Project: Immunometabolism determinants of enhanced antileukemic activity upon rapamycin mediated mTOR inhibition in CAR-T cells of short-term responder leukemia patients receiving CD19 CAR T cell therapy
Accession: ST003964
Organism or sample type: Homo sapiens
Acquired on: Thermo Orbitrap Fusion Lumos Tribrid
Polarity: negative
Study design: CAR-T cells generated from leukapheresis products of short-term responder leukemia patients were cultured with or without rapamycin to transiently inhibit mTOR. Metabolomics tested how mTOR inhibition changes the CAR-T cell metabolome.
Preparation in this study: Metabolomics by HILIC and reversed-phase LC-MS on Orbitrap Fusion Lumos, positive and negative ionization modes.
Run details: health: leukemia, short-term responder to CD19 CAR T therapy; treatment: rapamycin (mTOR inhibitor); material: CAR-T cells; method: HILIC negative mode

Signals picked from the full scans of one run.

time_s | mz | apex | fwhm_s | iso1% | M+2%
4 | 132.8679 | 5.3e5 | 4 | - | -
4 | 134.8653 | 3.6e5 | 4 | - | -
4 | 151.0708 | 3.4e5 | 8 | - | -
4 | 115.0765 | 3.0e5 | 4 | - | -
4 | 341.2230 | 2.3e5 | 1 | - | -
4 | 387.0262 | 2.0e5 | 2 | - | -
4 | 280.9788 | 2.0e5 | 1 | - | -
4 | 174.8872 | 2.0e5 | 5 | - | -
4 | 313.1916 | 1.8e5 | 1 | - | -
4 | 157.1235 | 1.8e5 | 6 | - | -
4 | 117.0193 | 1.8e5 | 35 | - | -
4 | 319.0946 | 1.6e5 | 1 | - | -
4 | 136.8629 | 1.2e5 | 4 | - | -
4 | 327.9870 | 1.2e5 | 4 | - | -
4 | 130.9573 | 1.1e5 | 1 | - | -
4 | 124.0074 | 1.0e5 | 2 | - | -
4 | 501.1349 | 9.5e4 | 2 | - | -
4 | 128.0353 | 9.0e4 | 62 | - | -
4 | 130.9518 | 8.9e4 | 2 | - | -
4 | 124.1219 | 8.9e4 | 9 | - | -
4 | 171.1391 | 8.3e4 | 5 | - | -
4 | 165.0750 | 7.5e4 | 3 | - | -
4 | 309.2050 | 7.5e4 | 3 | - | -
4 | 176.8843 | 6.6e4 | 5 | - | -
4 | 153.0306 | 6.4e4 | 17 | - | -
4 | 177.9034 | 5.7e4 | 16 | - | -
4 | 246.9843 | 5.5e4 | 3 | - | -
4 | 312.2992 | 5.5e4 | 12 | - | -
4 | 316.8902 | 5.4e4 | 38 | - | -
4 | 86.0248 | 5.4e4 | 34 | - | -
4 | 320.9971 | 4.8e4 | 2 | - | -
4 | 140.0354 | 4.7e4 | 5 | - | -
4 | 126.0197 | 4.6e4 | 34 | - | -
4 | 79.9574 | 4.6e4 | 20 | - | -
4 | 221.8005 | 4.4e4 | 3 | - | -
4 | 185.9623 | 4.2e4 | 3 | - | -
4 | 197.0431 | 4.1e4 | 11 | - | -
4 | 194.9059 | 4.1e5 | 7 | - | -
4 | 269.2486 | 3.4e5 | 5 | 17 | -
4 | 379.2522 | 2.5e5 | 5 | 21 | -
4 | 116.9322 | 2.5e5 | 9 | - | -
4 | 369.9975 | 2.4e5 | 12 | 18 | -
4 | 285.2708 | 2.4e5 | 8 | - | -
4 | 351.2207 | 1.9e5 | 4 | - | -
4 | 143.1077 | 1.6e5 | 7 | - | -
4 | 291.9887 | 1.6e5 | 61 | - | -
4 | 241.2174 | 1.6e5 | 5 | - | -
4 | 88.0040 | 1.6e5 | 28 | - | -
4 | 447.2707 | 1.4e5 | 4 | - | -
4 | 129.0922 | 1.2e5 | 5 | - | -
4 | 199.1704 | 1.1e5 | 4 | - | -
4 | 146.0248 | 1.1e5 | 5 | - | -
4 | 419.2395 | 1.1e5 | 3 | - | -
4 | 157.0119 | 1.0e5 | 8 | - | -
4 | 173.0527 | 1.0e5 | 3 | - | -
4 | 283.2827 | 9.8e4 | 5 | - | -
4 | 85.0295 | 8.8e4 | 26 | - | -
4 | 242.9665 | 8.6e4 | 19 | - | -
4 | 157.9708 | 8.6e4 | 6 | - | -
4 | 197.9632 | 8.5e4 | 5 | - | -
4 | 283.2495 | 7.9e4 | 5 | - | -
4 | 170.0071 | 7.6e4 | 4 | - | -
4 | 368.2419 | 7.4e4 | 3 | - | -
4 | 283.2459 | 7.1e4 | 24 | - | -
4 | 213.1860 | 6.9e4 | 5 | - | -
4 | 195.9058 | 6.9e4 | 7 | - | -
4 | 154.9961 | 5.8e4 | 7 | - | -
4 | 159.9863 | 5.8e4 | 5 | - | -
4 | 185.1547 | 5.7e4 | 4 | - | -
4 | 278.9873 | 5.4e4 | 35 | - | -
4 | 272.8833 | 5.3e4 | 4 | - | -
4 | 244.9653 | 4.4e4 | 15 | - | -
4 | 206.0218 | 4.3e4 | 5 | - | -
4 | 203.0474 | 4.3e4 | 2 | - | -
4 | 253.2174 | 4.2e4 | 5 | - | -
5 | 375.1791 | 2.0e5 | 54 | 23 | -
5 | 243.9167 | 1.8e5 | 6 | - | -
5 | 372.9721 | 1.5e5 | 30 | - | -
5 | 236.9530 | 8.1e4 | 5 | - | -
5 | 260.9758 | 7.3e4 | 8 | - | -
5 | 345.9431 | 6.6e4 | 15 | - | -
5 | 316.9794 | 6.0e4 | 13 | - | -
5 | 407.1883 | 4.8e4 | 35 | - | -
5 | 264.9683 | 4.1e4 | 5 | - | -
5 | 346.0560 | 4.0e4 | 14 | - | -
5 | 72.9931 | 3.6e5 | 54 | - | -
5 | 161.9136 | 3.3e5 | 19 | - | -
5 | 257.9473 | 2.6e5 | 29 | - | -
5 | 236.9713 | 2.5e5 | 15 | - | -
5 | 198.9317 | 1.5e5 | 5 | - | -
5 | 256.8463 | 1.2e5 | 7 | - | -
5 | 299.0062 | 1.1e5 | 14 | - | -
5 | 71.0138 | 6.8e4 | 9 | - | -
5 | 235.9736 | 6.7e4 | 9 | - | -
5 | 164.0213 | 6.4e4 | 6 | - | -
5 | 116.0354 | 6.2e4 | 56 | - | -
5 | 149.9447 | 4.5e4 | 14 | - | -
6 | 92.9749 | 1.4e5 | 20 | - | -
6 | 122.0328 | 1.2e5 | 40 | - | -
6 | 94.9720 | 6.2e4 | 14 | - | -
